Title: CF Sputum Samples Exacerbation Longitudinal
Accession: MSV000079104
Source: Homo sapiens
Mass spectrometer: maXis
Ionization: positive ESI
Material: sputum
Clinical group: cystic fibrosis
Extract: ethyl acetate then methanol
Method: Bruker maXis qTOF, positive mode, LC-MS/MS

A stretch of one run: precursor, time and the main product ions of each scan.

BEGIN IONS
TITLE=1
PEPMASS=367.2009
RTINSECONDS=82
341.2413 49
327.8931 34
325.8709 73
323.8745 34
321.8866 30
320.9034 30
317.9120 44
314.1300 36
307.8932 36
305.8757 40
305.1649 33
304.9042 31
300.8967 30
299.9171 35
291.2639 42
290.8964 38
287.8570 33
282.0919 34
281.8613 37
279.8834 37
277.8528 36
270.9594 40
261.9206 35
260.9182 32
244.0960 34
240.1045 36
236.9111 35
235.7882 32
215.1440 34
213.1264 100
193.0931 30
174.0752 37
156.0853 36
155.0842 98
127.0888 91
98.9796 30
END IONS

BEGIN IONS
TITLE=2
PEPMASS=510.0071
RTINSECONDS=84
507.2534 100
488.6616 44
466.8389 47
464.3096 45
464.1423 46
462.8056 61
457.3075 43
443.0565 59
434.0086 44
430.2933 44
422.8821 42
416.8427 43
398.1426 53
394.2249 45
392.3580 42
391.2117 45
390.8929 45
390.4681 49
388.9150 48
388.8892 45
377.1806 57
376.8831 42
374.1564 53
369.3752 45
348.9720 48
342.2346 53
339.8897 64
336.8950 69
282.0685 53
273.1061 51
248.0829 47
227.0360 50
212.0115 50
155.0774 98
127.0900 42
115.9565 44
END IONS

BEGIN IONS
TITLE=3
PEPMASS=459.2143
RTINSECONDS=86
459.2076 32
457.2291 38
456.7162 32
442.8638 37
433.7142 40
430.7044 39
428.2069 38
420.8424 30
416.0751 29
398.8617 29
396.8848 32
396.4725 40
395.8784 32
390.3619 37
388.8906 33
387.1912 29
382.1830 34
380.1355 31
369.1877 35
367.0266 36
366.8817 31
365.8037 32
346.8634 30
343.8713 28
336.1247 37
325.0523 29
313.1326 31
312.9178 36
293.0839 32
249.0932 32
244.1308 29
218.1054 35
155.0813 75
129.0970 29
128.0904 58
127.0872 100
END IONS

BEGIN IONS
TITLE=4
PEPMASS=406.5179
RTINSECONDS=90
384.1817 34
380.2405 37
370.9029 31
368.0109 37
367.8849 32
364.1346 37
358.3924 36
354.8911 33
340.2347 49
339.8971 36
337.2247 33
330.9042 30
323.3609 34
323.1068 37
316.1261 33
312.9142 31
312.2527 37
312.1793 76
310.8932 35
307.9037 33
287.9043 37
287.8739 31
283.1157 32
282.0485 38
268.9614 31
179.1186 37
155.0837 31
141.1068 33
130.1120 33
127.0878 100
98.0630 33
END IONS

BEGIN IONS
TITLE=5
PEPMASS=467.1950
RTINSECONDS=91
467.1992 29
461.0476 22
460.9792 24
459.6854 23
459.1948 25
458.6863 60
452.6887 25
449.6819 31
445.1721 22
444.6862 31
442.6963 25
433.8137 24
427.3466 23
418.7240 40
403.3857 27
399.0843 22
397.3607 24
395.7477 31
388.8973 100
381.9770 22
381.2072 21
377.2657 24
370.8829 49
370.2002 36
359.2458 28
353.8154 22
352.8754 26
345.6895 21
333.9863 23
332.1412 22
320.8820 27
318.2173 23
310.9318 40
238.0888 23
187.1140 24
128.0882 24
END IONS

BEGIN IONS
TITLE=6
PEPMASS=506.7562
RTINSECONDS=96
506.7625 100
501.8509 17
498.2328 24
488.0678 16
484.9204 17
482.6967 23
465.3136 15
463.2595 20
443.8276 16
436.8533 18
434.8008 26
434.2076 19
428.8661 16
426.8695 23
420.8465 19
413.2666 18
411.8679 19
407.7343 21
406.8949 22
396.1199 16
389.3441 15
388.9055 42
386.8271 24
370.8879 26
354.8558 14
348.7861 17
334.9071 17
329.8854 18
307.8129 20
293.9192 18
274.0937 17
244.1271 21
235.1102 18
212.1449 16
192.0271 18
155.0898 15
END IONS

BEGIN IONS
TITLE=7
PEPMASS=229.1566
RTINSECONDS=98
212.9194 46
211.9825 47
206.0812 38
200.9537 46
196.9619 47
194.9115 72
191.9380 68
182.9379 100
178.9189 38
176.9809 38
174.9533 55
173.9046 39
170.0108 52
164.9236 58
163.9444 55
163.0156 45
161.9603 60
160.9235 39
158.9753 47
156.9871 53
155.9162 46
152.9533 39
146.9202 55
146.0381 44
142.9616 42
140.9579 43
138.9613 49
118.9177 48
116.9789 50
116.9340 79
116.0759 53
115.0923 41
105.9367 47
100.9335 54
99.9681 40
97.9940 53
END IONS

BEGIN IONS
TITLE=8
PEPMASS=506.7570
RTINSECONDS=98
506.7604 100
499.2372 15
491.8078 20
491.0490 18
463.8551 19
449.8181 22
444.3099 25
443.2157 18
439.9160 22
435.1163 26
429.1753 23
422.8617 31
416.5055 19
408.9101 20
399.8680 16
394.8297 27
388.9003 25
388.8338 17
388.1748 19
385.2005 18
383.0941 20
382.8565 16
372.3915 15
371.0486 19
370.8847 17
368.8513 18
368.7902 23
366.8702 20
352.8604 15
331.1119 17
328.9210 15
321.8774 15
293.1350 15
278.9785 17
222.0943 16
175.9524 20
END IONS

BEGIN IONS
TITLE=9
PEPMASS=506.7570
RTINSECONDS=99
506.7586 100
499.6820 35
489.1896 38
471.6544 31
467.4067 34
461.2057 33
456.8437 36
450.3290 40
444.8638 28
438.9064 31
438.3521 32
434.3486 31
433.7474 45
427.8487 34
419.7856 38
415.8478 36
411.1735 31
410.1894 39
398.8419 31
394.3355 36
388.8979 36
388.8924 68
388.3944 34
386.3967 34
378.2946 35
370.8906 28
361.4318 29
360.1088 31
358.1212 31
348.3365 30
333.4010 35
297.9008 38
269.8826 34
252.1367 32
245.0734 30
171.1103 29
END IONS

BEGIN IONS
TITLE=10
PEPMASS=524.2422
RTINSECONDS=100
463.6655 16
458.6747 16
438.8397 16
437.8231 14
437.6940 21
433.9505 14
431.2268 15
426.3845 17
423.0745 16
419.4024 19
412.8580 18
388.8534 15
377.1033 15
371.8118 14
362.1511 16
339.1563 20
321.8417 15
321.3884 18
310.9283 18
299.0182 17
297.9008 17
297.0872 18
288.1137 16
279.1024 29
268.8994 16
260.1280 19
251.1328 17
251.1044 22
249.1647 44
241.9522 16
233.0853 14
231.0650 26
230.0794 14
136.0768 100
135.0062 14
120.0773 14
END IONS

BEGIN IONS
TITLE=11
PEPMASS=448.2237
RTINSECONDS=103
441.2319 16
426.3228 14
419.9977 16
419.0642 15
401.4534 15
398.8697 16
391.8418 14
383.3629 15
381.8369 14
370.8761 15
367.1638 16
366.3711 15
363.9713 14
362.2003 14
358.3698 14
352.9277 14
340.3412 22
340.1613 14
338.1125 15
331.1653 51
323.1802 18
322.8994 16
313.2065 16
299.8998 16
296.1365 16
284.1749 14
269.1598 20
254.0872 18
245.1391 14
244.1296 100
185.0965 42
156.0881 16
155.0823 66
147.0799 23
130.0506 14
127.0902 27
END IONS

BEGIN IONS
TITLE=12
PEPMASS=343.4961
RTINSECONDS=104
332.1303 41
331.1119 44
325.1394 42
324.1523 44
315.1356 47
315.1043 46
295.1345 52
293.9056 42
288.8979 44
286.9157 44
281.9123 55
280.1065 49
275.9485 46
265.7950 45
260.9171 44
254.1869 58
254.1635 100
253.1110 45
251.1013 41
247.1103 53
244.1116 48
243.1331 42
222.8958 45
197.0820 50
195.1207 42
155.0850 43
115.0929 42
98.9875 45
END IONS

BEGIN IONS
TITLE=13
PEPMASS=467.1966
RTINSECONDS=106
467.2004 100
461.6787 30
460.2075 30
459.1854 57
458.6815 89
452.2104 21
450.1812 20
446.8810 19
444.6817 34
435.6852 16
429.6778 19
428.1617 16
426.3187 16
419.8468 16
406.7865 18
403.1614 83
396.4686 16
388.9027 31
384.4358 17
380.1535 16
373.8793 19
371.8912 17
370.8857 46
369.8940 19
368.3737 18
353.8855 19
352.8720 24
350.8818 17
346.4054 18
334.9581 18
322.3953 17
309.8764 17
288.1272 20
270.8873 19
244.1437 18
155.0824 20
END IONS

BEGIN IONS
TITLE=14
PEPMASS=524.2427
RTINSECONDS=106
503.4974 50
496.7102 40
483.2871 47
476.8379 34
459.1607 35
458.9603 42
451.7111 45
448.8984 39
438.4562 35
434.8340 49
430.8467 38
389.8941 37
387.0855 43
385.8843 41
382.1754 42
381.3821 36
328.9246 36
312.1684 34
311.1986 35
307.8618 44
306.0486 41
288.0799 40
280.1065 37
279.1062 77
277.1585 42
258.1033 43
252.1146 46
251.1022 45
249.1640 58
248.0927 47
231.0665 100
230.0833 34
196.0245 37
185.0562 54
137.0780 38
136.0762 63
END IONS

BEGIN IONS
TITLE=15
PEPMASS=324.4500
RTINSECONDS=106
322.0809 40
314.9391 39
314.1053 41
309.9044 55
302.9231 38
300.9002 38
299.9998 40
299.9061 100
298.9494 41
298.8977 51
294.9171 42
285.2965 38
280.9399 43
280.8698 37
275.0203 49
272.9285 50
269.9251 100
268.8048 51
265.8469 49
264.8972 54
262.9346 48
258.9417 45
256.1024 43
245.1107 38
244.9136 41
240.1415 40
234.1195 54
233.1035 65
230.9390 40
230.7334 38
216.8961 48
204.0833 51
198.9623 85
161.0649 43
END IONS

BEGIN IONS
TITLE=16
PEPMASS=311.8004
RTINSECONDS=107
304.1178 41
296.9167 38
296.1114 37
294.9187 100
290.9033 46
288.9299 45
288.1209 51
287.0944 37
276.9153 51
274.0912 30
270.9184 39
269.9237 43
265.2275 30
255.1033 32
252.9381 50
252.9071 35
244.0587 32
243.9002 40
239.8733 37
231.9503 33
226.1163 47
220.0893 33
211.1257 68
211.0797 60
207.9080 40
163.0842 30
147.0717 32
130.0524 56
127.0908 81
110.0752 35
96.0650 33
END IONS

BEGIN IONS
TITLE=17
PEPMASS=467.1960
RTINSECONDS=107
467.1946 100
460.1999 24
459.1826 25
458.6813 95
458.1871 16
453.7480 18
452.1906 36
445.1877 24
444.6935 36
436.1799 28
420.8261 17
419.2287 18
404.1713 26
403.6707 27
403.2179 17
403.1626 34
394.6653 16
391.8654 17
389.9009 21
388.8926 35
381.1683 17
380.1588 16
374.9075 16
371.8886 21
370.8844 35
368.8991 21
366.0321 16
362.3367 16
352.8836 22
351.6577 16
346.1447 16
344.6689 17
333.4046 17
290.9006 23
127.0866 21
120.0729 17
END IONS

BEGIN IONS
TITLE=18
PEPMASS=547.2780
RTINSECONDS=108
526.7356 47
526.2333 54
525.7175 51
514.7191 53
468.3236 59
458.2102 62
453.9727 56
453.4597 52
446.9230 54
443.0481 57
440.2250 53
430.8542 50
429.3650 47
424.2010 49
415.8356 48
408.8362 56
404.9101 52
395.9813 52
371.0984 73
347.1610 50
329.1895 89
317.8730 50
313.1467 50
265.0849 49
258.1129 82
257.0779 53
244.1322 48
240.1009 100
230.1111 52
195.0727 47
174.1326 84
173.1340 86
172.0696 49
167.0809 50
155.0848 55
101.0705 73
END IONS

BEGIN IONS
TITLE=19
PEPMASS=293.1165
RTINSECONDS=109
290.8990 52
278.0983 61
272.9330 55
272.8825 70
270.9266 53
269.9206 100
262.9181 60
261.8803 53
258.9837 56
254.9158 54
251.9187 54
242.9077 67
240.0459 51
235.0523 60
233.0701 52
232.8818 53
231.9352 68
230.9390 51
228.9187 61
227.9756 60
212.9223 52
196.9223 55
191.9444 64
189.0449 50
188.9726 60
187.1195 56
187.0787 60
186.9126 71
181.0522 52
172.9139 65
168.9977 60
156.0927 54
155.0923 61
127.0856 57
118.0014 52
101.9536 50
END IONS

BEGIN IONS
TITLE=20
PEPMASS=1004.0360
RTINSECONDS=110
949.4293 8
948.7549 6
946.0049 13
945.2150 7
945.0051 44
944.0087 100
848.4015 28
845.6328 20
829.1390 5
789.8171 19
788.2463 34
198.0163 6
END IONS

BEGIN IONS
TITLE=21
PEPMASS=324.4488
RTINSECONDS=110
315.3623 46
314.9453 47
304.0950 51
299.9067 52
298.9253 50
296.1104 49
294.9282 69
293.0089 58
292.0456 46
291.9036 46
289.0502 46
287.9212 49
285.0948 54
283.8965 43
276.7558 53
275.9023 59
274.9001 45
269.9237 56
262.9797 44
260.9142 100
255.8700 45
248.9613 62
243.9188 47
239.0356 44
235.9043 50
232.0655 57
223.9608 45
209.9389 58
203.9212 51
193.0710 57
186.9535 65
183.0447 51
150.0310 62
138.8769 52
119.0501 49
END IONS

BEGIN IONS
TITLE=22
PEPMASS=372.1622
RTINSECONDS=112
365.1987 42
358.8070 45
358.0045 46
354.8875 68
350.1180 43
348.8828 47
337.3883 51
336.8864 63
334.8616 48
330.3880 44
329.8806 76
328.3690 40
316.9122 48
316.8484 48
309.9886 40
302.8989 83
296.8849 46
291.9130 47
287.9380 50
283.8696 46
273.9158 48
269.9218 45
269.1148 41
262.1412 42
254.8999 46
251.9535 41
250.1183 49
234.9241 42
230.9360 44
214.9222 43
191.0768 49
127.0869 100
END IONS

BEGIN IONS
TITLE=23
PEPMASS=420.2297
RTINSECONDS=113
420.2277 91
415.8884 51
411.1533 54
395.2094 60
394.4620 61
390.8457 59
388.9084 54
383.1915 69
378.8638 60
372.8594 56
372.1995 49
365.8531 54
365.8265 100
364.3435 54
361.0006 52
357.9254 58
356.1955 59
355.8350 60
351.0570 54
344.8765 69
340.8591 51
337.8998 54
336.3838 62
323.1748 55
321.9202 54
319.8952 53
315.8608 62
288.9555 50
284.2151 66
270.0527 56
264.9164 51
207.1138 63
149.0235 53
146.0814 56
132.1014 64
102.0603 55
END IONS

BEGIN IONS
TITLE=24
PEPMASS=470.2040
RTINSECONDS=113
470.2003 52
468.6958 45
468.1996 57
467.9102 26
467.7022 66
467.1967 100
462.1550 28
459.1844 75
458.1250 28
453.2012 26
450.6634 27
445.6846 44
445.2196 29
445.1901 45
425.1648 29
411.1573 26
404.8260 28
403.6561 27
403.1637 56
400.8675 31
399.9873 35
394.1577 26
389.8116 32
387.8298 27
379.1505 30
368.8666 34
361.0573 28
354.8146 32
353.6721 26
353.2157 36
339.1416 30
332.1339 28
327.0899 37
279.9200 28
208.1175 32
127.0893 31
END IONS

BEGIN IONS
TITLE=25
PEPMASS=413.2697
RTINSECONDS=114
370.8816 70
368.8990 65
363.8422 40
360.8721 52
359.8935 48
354.4061 46
345.8671 40
343.8123 43
342.8551 50
334.8723 57
333.8748 63
326.3777 44
324.2239 41
323.2749 37
318.9135 50
311.1565 44
302.9023 43
301.1384 39
296.7511 57
294.9050 43
292.9139 48
288.1846 48
284.8899 49
276.8937 41
275.0930 37
274.9017 100
271.8938 47
269.9251 57
246.1338 81
244.1023 49
228.9021 43
211.0274 52
191.0658 39
166.0791 39
150.0993 38
120.0860 47
END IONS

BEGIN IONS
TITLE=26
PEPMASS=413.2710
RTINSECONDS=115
388.8966 36
374.8651 42
372.3378 35
370.8901 57
370.3473 34
368.8806 35
366.1387 34
353.8641 38
352.8732 100
342.2457 36
338.9201 38
337.8893 38
332.8685 35
329.9288 40
328.1706 34
320.9034 41
317.8633 41
313.8690 36
310.9232 34
309.9815 47
307.8513 40
297.9008 35
293.8988 37
292.9204 47
286.9629 47
282.9014 39
282.0652 32
280.0766 39
226.1433 34
197.1072 39
177.1795 35
155.0824 35
127.1506 35
119.0935 35
116.0637 34
109.1023 32
END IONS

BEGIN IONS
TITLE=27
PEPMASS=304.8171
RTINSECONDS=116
300.1342 68
299.1524 56
282.9215 51
267.1278 66
266.9646 62
263.9083 100
260.1151 60
257.1141 58
252.1905 53
250.1088 58
248.9413 72
243.9362 56
242.9066 55
240.9032 52
239.9349 53
236.9540 68
236.9111 55
235.0645 57
233.0428 59
231.9382 61
230.9372 69
229.8889 53
228.9232 65
221.9253 65
219.9610 57
219.9403 50
218.9149 50
203.0894 58
202.9079 50
199.9140 50
198.9668 65
191.9471 63
188.9288 61
182.9747 54
162.9419 50
128.1084 56
END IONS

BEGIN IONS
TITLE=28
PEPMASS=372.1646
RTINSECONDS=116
363.1175 23
361.1292 29
354.8889 100
333.3864 26
330.9200 23
329.8919 28
329.0942 25
326.9280 35
324.8872 39
310.8617 26
309.9003 29
306.9441 23
304.1332 23
302.8781 31
298.9212 24
295.9186 27
292.1749 40
290.3306 24
284.1413 27
283.0789 31
279.2079 39
277.8760 29
276.7492 29
274.9279 25
273.8960 31
272.8989 28
270.9200 33
266.9416 25
261.9382 29
255.8732 28
239.8733 23
228.1319 25
181.9478 29
169.1245 32
127.0880 66
115.0859 24
END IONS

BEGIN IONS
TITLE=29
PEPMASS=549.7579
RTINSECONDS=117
542.2177 51
532.7775 45
530.2081 57
529.2233 47
526.2379 46
519.0375 73
507.5021 70
491.2033 50
489.8193 57
480.5129 42
478.6562 58
476.2558 61
475.7434 51
473.2204 45
472.7173 43
467.7992 48
462.7842 45
458.8026 42
454.5156 63
452.1596 64
440.8557 41
432.9851 42
429.8600 49
428.8661 49
425.7806 43
425.1976 41
424.7012 42
419.8305 43
410.8386 49
354.8821 48
252.1445 57
155.0840 100
133.9722 64
128.0949 57
127.0871 83
115.9657 45
END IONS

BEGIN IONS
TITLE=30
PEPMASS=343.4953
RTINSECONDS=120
323.3931 51
323.1355 58
316.1297 60
315.1350 54
309.8239 53
308.1237 50
301.9057 52
300.9071 100
296.9207 56
295.1255 70
294.1206 59
293.8919 57
291.8654 51
285.1083 51
282.0184 53
278.8722 50
263.9100 60
262.8893 54
260.9182 85
258.0841 58
258.0138 50
253.1078 58
251.1391 50
245.1045 66
244.9291 58
244.1209 89
242.9035 58
238.7711 58
224.9418 50
220.8562 50
217.8674 60
170.9541 59
155.0898 50
127.0883 75
END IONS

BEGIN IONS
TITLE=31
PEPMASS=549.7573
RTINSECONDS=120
528.0198 39
526.2413 33
525.7266 52
525.2704 33
517.7034 34
516.2192 34
503.7922 36
492.1080 35
475.7608 47
473.7184 33
468.5562 45
467.2045 34
465.3651 36
462.8141 33
456.8394 45
456.4652 45
451.9480 39
451.5123 50
450.4726 37
448.8478 34
446.3342 36
424.7012 35
408.8362 44
401.2780 35
400.3178 39
399.3189 36
395.8540 37
349.2062 33
309.1971 33
262.1348 36
252.1382 37
244.1351 100
155.0842 41
133.9745 36
115.9580 52
113.9656 44
END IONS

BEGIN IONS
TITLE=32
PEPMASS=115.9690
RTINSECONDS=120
98.3885 100
END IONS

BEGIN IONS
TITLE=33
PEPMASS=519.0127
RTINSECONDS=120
517.2361 44
508.2377 43
508.0358 67
507.4908 63
498.4980 89
482.6704 53
480.1640 54
478.1861 44
477.2586 43
474.7455 49
471.1661 44
453.8158 52
451.4967 52
445.9727 50
442.4987 44
437.8813 52
434.3611 55
432.7201 87
423.8322 43
423.4062 49
407.8202 57
407.0434 60
405.0143 50
399.8600 45
386.3575 44
385.1693 47
357.3834 55
330.3844 50
327.1871 42
270.1443 48
252.1336 47
244.1365 42
233.1157 47
226.1223 44
203.0610 43
155.0830 100
END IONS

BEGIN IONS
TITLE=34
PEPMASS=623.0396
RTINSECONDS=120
623.0384 100
558.6153 19
558.0342 32
553.1722 20
541.0073 38
540.0091 64
533.6966 28
529.1042 27
528.8296 26
524.7733 22
522.9331 22
511.3247 21
510.2362 22
504.0870 24
500.8171 25
498.1972 21
482.1765 19
481.9274 25
478.9567 23
465.8719 22
463.8380 30
463.2424 24
463.1139 23
460.3257 24
426.7544 22
415.9777 40
414.8662 30
411.9850 22
411.8396 22
403.8615 20
388.8966 24
354.9421 23
350.8781 30
229.1159 20
191.8589 21
136.0697 20
END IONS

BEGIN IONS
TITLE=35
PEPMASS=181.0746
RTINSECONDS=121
178.9722 13
178.9238 24
176.9809 7
176.9306 16
161.1760 12
160.9942 18
158.9678 29
152.9564 23
148.0436 28
138.9120 35
136.9766 18
134.9430 96
133.9792 23
130.9761 19
128.9930 22
125.0578 22
124.0515 100
122.9508 31
117.9387 19
116.9312 68
104.0118 21
103.0520 21
100.9335 24
97.9692 40
95.9753 21
93.0423 35
END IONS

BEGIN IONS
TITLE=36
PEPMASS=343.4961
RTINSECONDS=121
340.1319 32
332.1412 36
331.8185 34
320.8927 30
309.9115 36
307.0417 30
300.8173 46
299.9136 30
297.8961 40
295.2070 39
295.1299 100
289.0130 33
281.9048 39
279.9101 32
279.1647 34
268.8766 32
267.1042 31
265.9183 35
262.9409 33
261.8770 33
254.8872 31
252.9464 37
244.1209 33
243.8815 36
230.9315 33
219.9226 43
209.8899 36
203.0638 32
195.1228 30
175.1245 35
164.0846 35
159.0130 34
155.0873 36
127.0876 62
END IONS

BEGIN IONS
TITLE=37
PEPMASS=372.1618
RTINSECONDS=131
364.1384 34
356.8861 35
355.9011 53
354.9346 31
354.8936 33
352.8903 33
347.1942 30
347.1044 37
343.9267 33
337.8759 38
330.9345 37
330.3953 32
329.8890 51
328.3726 38
322.1953 38
315.2068 34
308.9093 33
299.1180 31
281.8880 32
281.1100 33
280.8431 34
269.0985 37
267.1530 31
257.1067 35
248.8923 33
240.9379 33
204.9798 31
194.9032 32
180.9478 50
127.0892 100
END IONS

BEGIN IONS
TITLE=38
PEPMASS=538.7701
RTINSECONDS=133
519.4936 26
516.7710 32
510.2587 29
507.5151 27
498.5014 40
496.8743 24
489.2161 28
480.4883 46
478.8391 24
478.2686 26
478.1905 26
469.1940 24
464.1166 24
458.8452 25
456.7119 32
456.1931 25
453.7098 25
441.2152 25
437.8730 30
421.8596 24
421.8228 27
420.8955 25
411.8073 32
411.0121 25
410.1975 32
407.3446 26
372.8448 26
355.1821 26
332.8743 26
309.1656 33
281.1053 24
245.1294 33
244.1309 100
193.0903 28
155.0839 27
127.0856 59
END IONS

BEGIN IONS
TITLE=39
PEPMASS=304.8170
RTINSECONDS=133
282.0819 49
280.9515 47
277.9225 50
271.1101 46
269.1344 50
267.2408 51
267.1172 44
263.9086 75
262.9254 57
262.8828 44
261.1819 44
260.9201 57
245.9005 100
244.9200 48
244.1271 56
237.0428 49
233.9003 50
233.1521 48
232.9607 47
231.9230 56
230.9179 65
227.8825 49
226.9092 73
214.0594 50
207.9137 66
203.9269 45
187.0650 56
177.1133 44
136.0813 43
END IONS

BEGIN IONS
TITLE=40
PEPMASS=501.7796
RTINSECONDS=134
489.1632 50
479.1789 42
478.7738 65
476.2123 50
473.8137 40
472.1992 40
469.9789 50
446.7421 39
434.9046 43
430.2603 46
425.2264 47
424.7377 50
419.9284 47
417.7819 45
408.3736 41
407.3366 50
390.8850 55
384.4041 49
381.2084 100
376.7208 45
376.2188 47
375.9139 39
372.2418 47
358.6864 52
341.2090 41
341.1766 63
338.3322 50
332.6891 40
325.3932 39
323.1247 51
252.1321 47
245.1357 42
227.0960 40
218.9409 54
155.0822 85
127.0868 40
END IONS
